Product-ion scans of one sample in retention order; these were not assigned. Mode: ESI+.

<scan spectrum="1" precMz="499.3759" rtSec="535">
<mz_values>499.3771 497.3676 496.3530 460.3245 459.3281 381.2779</mz_values>
<intensity_values>1000 149 43 189 559 38</intensity_values>
</scan>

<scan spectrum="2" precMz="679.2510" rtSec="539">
<mz_values>641.1903 366.1407 365.1357 338.1080 337.1046 117.0910</mz_values>
<intensity_values>47 240 1000 91 434 55</intensity_values>
</scan>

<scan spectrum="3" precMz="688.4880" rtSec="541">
<mz_values>686.9478 686.4464 685.4719 679.4565 621.4162 564.3807 563.3754 505.3350 448.2949 447.2927 389.2494 331.2109 313.2000 291.2144 233.1729 186.1250 175.1336 157.1199 157.1037 117.0917 115.0763 99.0806</mz_values>
<intensity_values>265 393 294 312 377 198 459 519 216 716 589 201 299 208 455 312 893 260 305 1000 225 210</intensity_values>
</scan>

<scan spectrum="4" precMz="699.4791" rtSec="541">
<mz_values>699.4784 697.4847 696.4648 679.4579 622.4216 621.4222 563.3817 505.3361 448.2996 447.2924 390.2531 389.2501 371.2433 331.2100 233.1761 186.1229 175.1321 157.1238 157.1030 133.0869 117.0922 99.0814</mz_values>
<intensity_values>1000 9 9 17 11 15 16 27 10 21 8 26 9 9 15 25 25 10 17 9 22 12</intensity_values>
</scan>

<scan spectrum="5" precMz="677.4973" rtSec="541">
<mz_values>366.1396 365.1358 338.1105 337.1042 233.1746 175.1320 157.1221 117.0903 115.0754 108.0860 99.0802 87.0434</mz_values>
<intensity_values>198 1000 90 562 76 96 92 126 71 154 54 74</intensity_values>
</scan>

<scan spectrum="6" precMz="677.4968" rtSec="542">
<mz_values>366.1384 365.1360 338.1093 337.1044 175.1312 157.1221 117.0914 115.0754 108.0864 87.0446</mz_values>
<intensity_values>170 1000 94 493 101 82 97 56 114 61</intensity_values>
</scan>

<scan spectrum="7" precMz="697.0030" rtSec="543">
<mz_values>695.4648 694.4640 693.4589 679.4656 621.4202 564.3776 563.3782 506.3399 505.3412 448.2948 447.2953 389.2516 331.2026 313.1973 233.1726 215.1490 186.1257 175.1338 157.1035 117.0916 115.0745 99.0831</mz_values>
<intensity_values>471 777 1000 306 527 284 542 270 866 232 748 643 353 272 368 389 482 364 341 938 332 284</intensity_values>
</scan>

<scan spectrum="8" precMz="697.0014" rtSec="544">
<mz_values>695.4742 694.4561 693.4626 680.4649 679.4600 622.4191 621.4158 619.4047 563.3713 506.3360 505.3308 447.2936 389.2506 331.2087 291.2189 244.1652 233.1740 186.1223 175.1331 157.1041 117.0912 115.0754</mz_values>
<intensity_values>393 591 416 285 363 238 377 238 505 228 584 469 407 356 218 271 318 330 690 481 1000 409</intensity_values>
</scan>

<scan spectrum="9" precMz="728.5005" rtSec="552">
<mz_values>728.5000 726.4116 725.9757 725.4724 725.4106 724.9672 679.4611 621.4131 563.3734 505.3331 448.2955 447.2933 390.2575 389.2523 371.2413 313.1958 233.1758 186.1255 175.1317 157.1039 117.0908 87.0445</mz_values>
<intensity_values>1000 8 13 38 8 35 14 18 30 28 9 33 9 23 12 10 20 26 22 15 28 9</intensity_values>
</scan>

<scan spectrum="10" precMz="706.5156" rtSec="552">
<mz_values>704.5284 704.4659 703.9579 703.5428 703.4565 702.9540 651.3340 367.1424 366.1379 365.1362 357.2634 233.1751 175.1337 166.1290 157.1222 137.1063 133.0855 117.0911 115.0757 108.0854 99.0807 87.0460</mz_values>
<intensity_values>62 54 88 55 237 314 48 56 192 1000 56 146 403 56 188 128 45 405 207 266 202 129</intensity_values>
</scan>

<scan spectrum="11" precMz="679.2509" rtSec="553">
<mz_values>366.1395 365.1357 338.1090 337.1040</mz_values>
<intensity_values>252 1000 72 427</intensity_values>
</scan>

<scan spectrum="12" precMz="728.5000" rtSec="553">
<mz_values>728.4990 726.4784 725.9702 725.4690 724.9744 679.4606 621.4209 564.3818 563.3762 505.3324 448.2978 447.2942 389.2486 371.2390 331.2104 313.1975 233.1741 186.1241 175.1326 157.1228 157.1032 117.0907</mz_values>
<intensity_values>1000 8 8 30 24 16 16 9 27 25 12 31 22 12 9 7 10 18 24 9 12 38</intensity_values>
</scan>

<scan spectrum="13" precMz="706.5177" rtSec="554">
<mz_values>703.9614 703.4578 702.9569 366.1389 365.1367 291.2171 233.1773 204.1524 184.0699 175.1330 159.1377 157.1220 137.1067 118.0948 117.0913 115.0750 108.0853 99.0809 87.0444 79.0669</mz_values>
<intensity_values>47 178 136 161 1000 53 115 45 44 331 47 140 117 44 274 181 249 108 151 45</intensity_values>
</scan>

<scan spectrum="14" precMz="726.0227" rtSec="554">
<mz_values>724.4738 724.3965 723.4773 723.4032 680.4636 679.4619 621.4183 564.3791 563.3762 506.3411 505.3321 448.2968 447.2959 389.2490 337.1023 313.1958 233.1746 215.1448 186.1246 175.1333 157.1226 117.0901</mz_values>
<intensity_values>981 188 1000 248 151 201 319 138 383 137 301 157 539 437 137 147 217 152 334 471 220 459</intensity_values>
</scan>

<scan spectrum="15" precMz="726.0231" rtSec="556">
<mz_values>724.4730 723.4757 723.3894 679.4603 621.4212 564.3779 563.3793 506.3365 505.3321 447.2968 429.2833 389.2515 371.2395 337.1053 313.1985 233.1717 215.1473 186.1232 175.1322 157.1056 117.0916 115.0755</mz_values>
<intensity_values>836 1000 226 225 377 163 404 155 348 284 127 407 178 714 155 267 214 174 448 195 518 249</intensity_values>
</scan>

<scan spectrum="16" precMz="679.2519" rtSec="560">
<mz_values>366.1392 365.1358 338.1070 337.1048 184.0731</mz_values>
<intensity_values>214 1000 95 479 179</intensity_values>
</scan>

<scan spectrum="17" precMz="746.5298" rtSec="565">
<mz_values>737.5019 680.4669 679.4586 622.4248 621.4167 564.3828 563.3759 506.3386 505.3347 448.2946 447.2921 389.2517 331.2101 313.1967 233.1747 186.1234 175.1336 157.1211 157.1042 117.0909 115.0747 99.0807</mz_values>
<intensity_values>287 193 496 179 500 183 604 210 736 181 1000 696 236 231 303 216 671 363 319 824 334 228</intensity_values>
</scan>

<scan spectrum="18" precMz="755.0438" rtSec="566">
<mz_values>753.4948 737.4991 680.4568 679.4617 621.4175 564.3779 563.3774 506.3438 505.3382 447.2914 389.2497 331.2080 313.1984 233.1773 215.1505 186.1214 175.1324 157.1226 157.1029 117.0907 115.0745 99.0798</mz_values>
<intensity_values>406 535 312 400 767 309 880 275 780 1000 808 357 262 594 270 485 752 300 585 715 264 369</intensity_values>
</scan>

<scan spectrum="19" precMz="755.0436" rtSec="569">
<mz_values>753.4995 751.5116 737.5016 679.4615 621.4136 563.3768 561.3635 505.3359 487.3221 448.2958 447.2920 389.2492 387.2339 331.2077 233.1755 186.1238 184.0727 175.1319 157.1208 157.1034 117.0911 115.0753</mz_values>
<intensity_values>270 267 401 679 709 868 270 1000 257 269 876 910 269 319 544 583 243 562 343 641 707 538</intensity_values>
</scan>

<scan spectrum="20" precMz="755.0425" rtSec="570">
<mz_values>753.4879 752.5173 751.5203 738.5037 737.5011 679.4633 621.4174 563.3742 506.3380 505.3376 447.2930 445.2333 389.2546 387.2365 313.1977 233.1747 186.1236 184.0732 175.1320 157.1039 117.0911 115.0746</mz_values>
<intensity_values>412 220 381 191 343 396 591 532 208 437 750 385 670 188 192 332 397 272 560 477 1000 564</intensity_values>
</scan>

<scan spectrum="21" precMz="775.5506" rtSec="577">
<mz_values>737.5038 680.4616 679.4622 621.4179 564.3791 563.3759 505.3341 448.2987 447.2911 389.2522 331.2058 313.2000 233.1745 186.1242 176.1360 175.1322 157.1210 157.1037 117.0906 115.0747 99.0801 81.0322</mz_values>
<intensity_values>357 166 445 746 156 703 757 206 854 708 332 179 403 338 158 797 303 343 1000 316 167 190</intensity_values>
</scan>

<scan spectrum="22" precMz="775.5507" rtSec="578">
<mz_values>738.5027 737.4991 680.4617 679.4608 622.4243 621.4174 564.3830 563.3766 506.3386 505.3353 448.2943 447.2910 389.2516 331.2095 233.1757 186.1246 175.1322 157.1213 157.1025 117.0911 115.0748 99.0802</mz_values>
<intensity_values>270 361 225 542 298 675 269 678 251 913 224 903 800 344 439 342 1000 439 345 966 439 267</intensity_values>
</scan>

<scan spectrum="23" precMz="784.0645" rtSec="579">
<mz_values>737.5009 680.4639 679.4593 621.4179 563.3743 506.3377 505.3334 447.2936 389.2520 331.2083 313.1989 233.1746 215.1477 186.1232 184.0733 175.1323 157.1213 157.1037 117.0904 115.0743 108.0853 99.0801</mz_values>
<intensity_values>440 228 510 589 513 288 672 717 563 271 250 422 234 350 368 870 412 361 1000 285 219 256</intensity_values>
</scan>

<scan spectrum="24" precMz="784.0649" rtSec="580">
<mz_values>737.5045 680.4601 679.4589 622.4221 621.4201 563.3745 506.3346 505.3337 447.2924 389.2508 313.1995 233.1724 215.1461 186.1237 184.0728 175.1337 157.1222 157.1034 117.0905 115.0751 99.0809 87.0443</mz_values>
<intensity_values>392 218 606 301 629 802 256 921 1000 655 215 405 228 423 463 870 445 460 929 452 433 338</intensity_values>
</scan>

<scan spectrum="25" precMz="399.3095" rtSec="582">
<mz_values>399.3078 397.4662 397.2926 396.4567 184.0748 115.9635</mz_values>
<intensity_values>1000 46 55 144 49 46</intensity_values>
</scan>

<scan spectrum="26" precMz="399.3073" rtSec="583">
<mz_values>399.3084 397.4592 396.4550 284.3313 163.0762 133.9758</mz_values>
<intensity_values>1000 138 188 38 44 38</intensity_values>
</scan>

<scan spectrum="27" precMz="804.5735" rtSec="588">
<mz_values>802.8854 796.5463 795.5450 737.5008 680.4637 679.4567 621.4224 563.3802 506.3366 505.3355 447.2941 389.2505 331.2116 291.2177 233.1750 186.1243 175.1331 157.1217 157.1040 117.0911 115.0750 99.0813</mz_values>
<intensity_values>870 219 427 534 260 688 604 689 316 800 927 917 293 288 527 288 1000 386 302 855 356 306</intensity_values>
</scan>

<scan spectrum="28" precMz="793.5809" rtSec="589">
<mz_values>525.8527 467.3058 438.2908 425.3141 409.2678 351.2272 309.2271 291.2166 251.1870 233.1756 215.1671 175.1336 166.1272 157.1220 137.1075 117.0911 116.0797 115.0755 108.0859 101.0971 99.0809 87.0451</mz_values>
<intensity_values>93 159 134 93 121 84 101 86 90 352 89 783 137 488 290 1000 98 394 593 84 360 302</intensity_values>
</scan>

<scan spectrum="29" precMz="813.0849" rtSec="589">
<mz_values>795.5430 737.5081 679.4619 621.4180 563.3765 506.3365 505.3344 447.2914 389.2496 337.1022 331.2105 313.1975 244.1665 233.1756 215.1466 186.1239 175.1318 157.1215 157.1036 117.0916 115.0758 99.0805</mz_values>
<intensity_values>410 773 687 808 761 301 862 943 700 252 378 282 379 423 271 582 726 500 419 1000 275 268</intensity_values>
</scan>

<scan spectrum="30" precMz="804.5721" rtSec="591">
<mz_values>802.8872 795.5412 738.5079 737.5010 679.4615 621.4210 564.3801 563.3774 561.3589 506.3393 505.3357 447.2910 389.2508 331.2090 233.1751 186.1236 175.1326 157.1214 157.1035 117.0908 115.0761 99.0805</mz_values>
<intensity_values>534 380 248 499 750 902 265 798 273 285 917 971 847 325 644 457 812 486 486 1000 491 295</intensity_values>
</scan>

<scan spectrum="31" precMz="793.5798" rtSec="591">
<mz_values>496.3316 467.3105 409.2630 367.2720 337.1030 309.2295 291.2164 234.1767 233.1742 195.1486 175.1328 166.1274 159.1391 157.1220 137.1075 118.0954 117.0908 115.0755 108.0859 101.0968 99.0809 87.0449</mz_values>
<intensity_values>93 182 104 116 92 71 174 83 306 68 647 189 65 416 365 88 1000 515 503 67 382 304</intensity_values>
</scan>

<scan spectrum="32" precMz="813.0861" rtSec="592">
<mz_values>795.5404 738.5038 737.5008 679.4573 634.5764 621.4200 563.3743 506.3368 505.3346 447.2931 390.2496 389.2507 331.2080 233.1743 215.1453 186.1250 175.1320 157.1209 157.1040 117.0902 115.0757 99.0808</mz_values>
<intensity_values>452 276 570 690 272 966 862 376 1000 991 279 838 324 652 398 807 698 581 573 960 305 323</intensity_values>
</scan>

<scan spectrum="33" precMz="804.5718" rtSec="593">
<mz_values>802.8893 801.5433 801.0425 795.5479 737.5020 680.4637 679.4565 621.4207 563.3753 505.3353 448.2976 447.2914 389.2494 331.2071 233.1746 186.1236 175.1322 157.1216 157.1028 117.0911 115.0754 99.0802</mz_values>
<intensity_values>561 247 464 369 322 266 425 539 604 638 213 863 855 259 402 314 684 480 370 1000 487 262</intensity_values>
</scan>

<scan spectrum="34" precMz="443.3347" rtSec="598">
<mz_values>443.3338 441.3203 389.1681 333.1081 315.0980 259.0294 179.0686</mz_values>
<intensity_values>1000 50 151 41 77 48 86</intensity_values>
</scan>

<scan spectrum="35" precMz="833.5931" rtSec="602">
<mz_values>795.5497 738.5049 737.5003 679.4599 621.4171 564.3812 563.3771 506.3419 505.3346 448.2971 447.2901 389.2502 331.2110 313.1969 233.1743 186.1248 175.1331 157.1209 157.1040 117.0908 115.0754 99.0811</mz_values>
<intensity_values>321 216 397 492 607 208 493 268 690 214 640 697 297 197 310 411 709 421 284 1000 426 272</intensity_values>
</scan>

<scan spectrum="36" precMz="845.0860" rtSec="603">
<mz_values>845.0864 843.5771 795.5442 738.5071 737.5004 679.4590 622.4253 621.4211 564.3749 563.3757 506.3379 505.3346 447.2917 389.2504 331.2117 244.1668 233.1762 186.1243 175.1339 157.1211 117.0910 99.0813</mz_values>
<intensity_values>1000 94 35 16 46 33 19 46 21 52 25 59 37 54 16 16 23 36 27 32 43 18</intensity_values>
</scan>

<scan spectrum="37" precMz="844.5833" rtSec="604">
<mz_values>844.5849 795.5449 738.5056 737.5005 680.4600 679.4589 622.4245 621.4227 564.3787 563.3761 505.3336 447.2938 389.2511 331.2141 313.1977 233.1745 186.1242 175.1335 157.1229 157.1034 117.0908 99.0813</mz_values>
<intensity_values>1000 27 21 44 16 47 19 56 17 51 48 70 52 15 20 22 33 39 31 28 56 21</intensity_values>
</scan>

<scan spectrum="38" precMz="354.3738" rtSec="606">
<mz_values>354.3727 88.0767</mz_values>
<intensity_values>1000 59</intensity_values>
</scan>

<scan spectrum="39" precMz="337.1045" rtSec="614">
<mz_values>337.1953 337.1046 336.1858</mz_values>
<intensity_values>132 1000 49</intensity_values>
</scan>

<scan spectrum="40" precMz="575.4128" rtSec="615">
<mz_values>575.4135 573.3839 563.3801 505.3358 503.3195 447.2917 389.2493 337.0977 331.2109 313.2335 233.1732 224.1711 175.1323 166.1279 157.1222 137.1061 117.0903 115.0754 108.0857 99.0798 87.0445 59.0513</mz_values>
<intensity_values>1000 79 192 255 70 200 235 109 119 76 151 63 261 115 269 178 374 168 343 89 324 67</intensity_values>
</scan>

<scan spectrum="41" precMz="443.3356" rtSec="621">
<mz_values>443.3327 441.3201 389.1700 333.1078 315.0962 259.0363 179.0704 165.0551 139.0765 137.0602 83.0872</mz_values>
<intensity_values>1000 57 96 53 40 54 67 38 103 40 39</intensity_values>
</scan>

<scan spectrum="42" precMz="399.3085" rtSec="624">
<mz_values>399.3092 397.4235 397.3439 397.2900 396.4208 174.9888 163.0758 144.1410 133.9727</mz_values>
<intensity_values>1000 136 81 43 366 26 35 46 27</intensity_values>
</scan>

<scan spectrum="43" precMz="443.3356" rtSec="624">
<mz_values>443.3318 441.3204 389.1717 333.1027 315.0969 259.0310 179.0714 139.0747 137.0580</mz_values>
<intensity_values>1000 61 144 52 104 56 75 37 39</intensity_values>
</scan>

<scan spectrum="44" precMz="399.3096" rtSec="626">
<mz_values>399.3074 397.3464 397.2854 396.4241 379.3299 157.1000 147.1167 135.1164 131.0853 121.1022 109.1013 95.0858 81.0691</mz_values>
<intensity_values>681 1000 66 116 52 73 43 64 41 58 59 46 83</intensity_values>
</scan>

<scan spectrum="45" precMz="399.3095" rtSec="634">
<mz_values>399.3077 109.0651 97.0645</mz_values>
<intensity_values>1000 121 52</intensity_values>
</scan>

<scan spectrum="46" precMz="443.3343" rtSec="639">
<mz_values>443.3337 389.1680 333.1036 315.1034 179.0696</mz_values>
<intensity_values>1000 50 35 48 37</intensity_values>
</scan>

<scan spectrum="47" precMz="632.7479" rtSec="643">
<mz_values>630.4367 630.1002 629.7641 629.4297 629.0970 621.4135 597.3167 563.3751 539.2716 505.3339 447.2891 367.1436 365.1444 307.1048 305.0918 290.1572 261.1384 249.0607 247.0470 232.1130 209.0336 203.0909</mz_values>
<intensity_values>84 158 322 1000 398 172 102 190 96 163 120 100 118 146 108 90 106 148 136 98 79 113</intensity_values>
</scan>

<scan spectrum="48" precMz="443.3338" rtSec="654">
<mz_values>443.3340 441.3225 389.1708 371.1647 333.1049 315.0992 259.0339 179.0688</mz_values>
<intensity_values>1000 32 78 32 31 56 37 33</intensity_values>
</scan>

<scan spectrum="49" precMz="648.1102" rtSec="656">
<mz_values>648.1090 621.4227 563.3741 525.3460 505.3341 447.2923 438.2864 409.2657 389.2506 380.2448 337.1045 331.2098 261.1320 249.0652 233.1112 232.1146 209.0307 203.0923 175.1333 175.0681 174.0730 157.1015</mz_values>
<intensity_values>1000 79 94 46 86 104 74 65 84 74 238 45 50 72 49 90 47 91 48 60 123 45</intensity_values>
</scan>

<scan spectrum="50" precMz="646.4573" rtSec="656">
<mz_values>621.4146 563.3786 505.3365 467.8127 447.2956 438.2905 409.2691 389.2462 380.7439 380.2484 337.1054 331.2077 261.1360 249.0619 233.1704 203.0935 186.1251 175.1346 175.0684 174.0719 157.1044 117.0908</mz_values>
<intensity_values>812 567 795 342 1000 519 552 937 331 446 848 296 438 355 311 326 326 769 377 469 408 721</intensity_values>
</scan>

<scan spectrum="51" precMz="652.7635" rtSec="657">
<mz_values>649.4450 649.1140 648.7824 621.4200 597.3107 563.3709 539.2682 505.3371 423.1837 365.1474 347.1342 338.1065 337.1051 307.1033 261.1364 249.0638 233.1142 209.0308 204.0915 203.0928 175.0714 174.0713</mz_values>
<intensity_values>145 199 84 177 62 114 96 122 80 161 81 228 1000 105 101 121 73 145 62 87 72 203</intensity_values>
</scan>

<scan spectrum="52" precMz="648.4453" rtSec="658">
<mz_values>648.4440 622.4234 621.4167 563.3771 525.3494 505.3330 467.8140 467.3094 447.2940 438.2859 409.7709 389.2527 380.2407 338.1083 337.1058 249.0632 232.1136 203.0923 174.0726 157.1220 157.1044 117.0915</mz_values>
<intensity_values>1000 43 108 78 42 83 43 61 110 71 42 103 43 40 259 46 75 41 70 42 51 78</intensity_values>
</scan>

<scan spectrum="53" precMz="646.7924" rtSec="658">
<mz_values>621.4218 563.3763 505.3350 496.3289 467.3141 447.2941 409.7633 409.2700 389.2497 380.2469 371.2409 337.1052 331.2050 290.1548 261.1359 232.1148 203.0932 175.1322 174.0720 157.1066 117.0915 99.0805</mz_values>
<intensity_values>701 557 870 463 535 872 391 673 665 523 443 916 381 367 695 719 663 473 1000 419 880 325</intensity_values>
</scan>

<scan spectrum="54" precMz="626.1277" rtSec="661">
<mz_values>624.0341 623.0305 622.0278 541.0084 117.0907</mz_values>
<intensity_values>206 1000 127 119 97</intensity_values>
</scan>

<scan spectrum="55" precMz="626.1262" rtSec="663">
<mz_values>624.0360 623.0312 622.0274 541.0022 477.9942 175.1358</mz_values>
<intensity_values>161 1000 114 117 50 42</intensity_values>
</scan>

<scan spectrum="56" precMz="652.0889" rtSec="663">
<mz_values>649.4504 649.1104 648.7787 648.4412 621.4204 597.3088 563.3736 539.2759 505.3336 447.2909 423.1846 365.1432 338.1042 337.1050 307.1026 261.1349 249.0644 232.1157 203.0941 174.0709 117.0922 87.0425</mz_values>
<intensity_values>126 247 401 152 155 53 91 56 132 114 60 79 159 1000 74 99 68 52 115 136 52 59</intensity_values>
</scan>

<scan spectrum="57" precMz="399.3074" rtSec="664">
<mz_values>399.3086 397.4208 397.3883 397.2932 396.4205 161.1322 147.1170 119.0879 81.0708</mz_values>
<intensity_values>1000 81 36 68 212 107 119 42 35</intensity_values>
</scan>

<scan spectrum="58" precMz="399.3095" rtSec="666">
<mz_values>399.3094 397.4232 396.4206 161.1327 147.1151 135.1144 109.1026</mz_values>
<intensity_values>1000 97 155 34 71 33 35</intensity_values>
</scan>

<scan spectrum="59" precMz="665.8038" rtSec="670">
<mz_values>663.4698 622.4193 621.4199 563.3808 525.3441 505.3372 467.8084 467.3034 448.2940 447.2960 438.2920 409.2715 389.2498 380.2420 351.2248 342.2171 313.2015 261.1336 233.1767 175.1349 157.1073 117.0897</mz_values>
<intensity_values>708 446 644 644 349 820 409 578 347 1000 618 426 398 593 431 305 385 400 321 481 332 728</intensity_values>
</scan>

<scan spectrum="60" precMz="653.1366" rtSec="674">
<mz_values>621.4236 563.3734 505.3411 447.2957 429.2801 390.2557 389.2529 339.1154 338.1141 337.1038 313.2011 233.1714 175.1319 166.1297 157.1220 137.1066 117.0907 115.0750 108.0871 99.0822 87.0466</mz_values>
<intensity_values>173 123 79 118 67 53 153 60 187 1000 69 90 274 126 161 171 420 231 211 74 79</intensity_values>
</scan>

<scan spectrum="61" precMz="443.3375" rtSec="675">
<mz_values>443.3330 441.3212 389.1761 333.1076 315.0938 287.0984 179.0702</mz_values>
<intensity_values>1000 61 54 39 51 39 51</intensity_values>
</scan>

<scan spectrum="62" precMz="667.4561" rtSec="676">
<mz_values>667.4563 621.4165 563.3748 525.3508 505.3340 496.8257 496.3249 467.3091 447.2897 438.7933 438.2916 409.7715 409.2711 389.2507 380.2485 313.1989 261.1341 233.1734 232.1136 175.1309 117.0906 99.0800</mz_values>
<intensity_values>1000 72 122 83 92 37 59 75 96 54 76 41 70 79 55 57 39 53 47 40 70 43</intensity_values>
</scan>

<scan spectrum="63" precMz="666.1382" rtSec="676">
<mz_values>621.4217 563.3771 505.3362 496.8336 496.3294 467.8084 467.3095 447.2878 438.7890 438.2919 409.2680 389.2500 380.2467 313.1972 233.1730 232.1159 203.0935 186.1256 175.1327 155.0786 117.0909 99.0784</mz_values>
<intensity_values>696 723 1000 298 450 344 821 993 341 571 768 735 401 352 294 294 395 437 660 332 736 295</intensity_values>
</scan>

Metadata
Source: Homo sapiens
Acquired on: maXis
Preparation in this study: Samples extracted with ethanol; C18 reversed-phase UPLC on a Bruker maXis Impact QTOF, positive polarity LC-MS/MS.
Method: C18 RP-UPLC maXis Impact positive mode
Material: feces
Clinical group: healthy late preterm infant
Tags: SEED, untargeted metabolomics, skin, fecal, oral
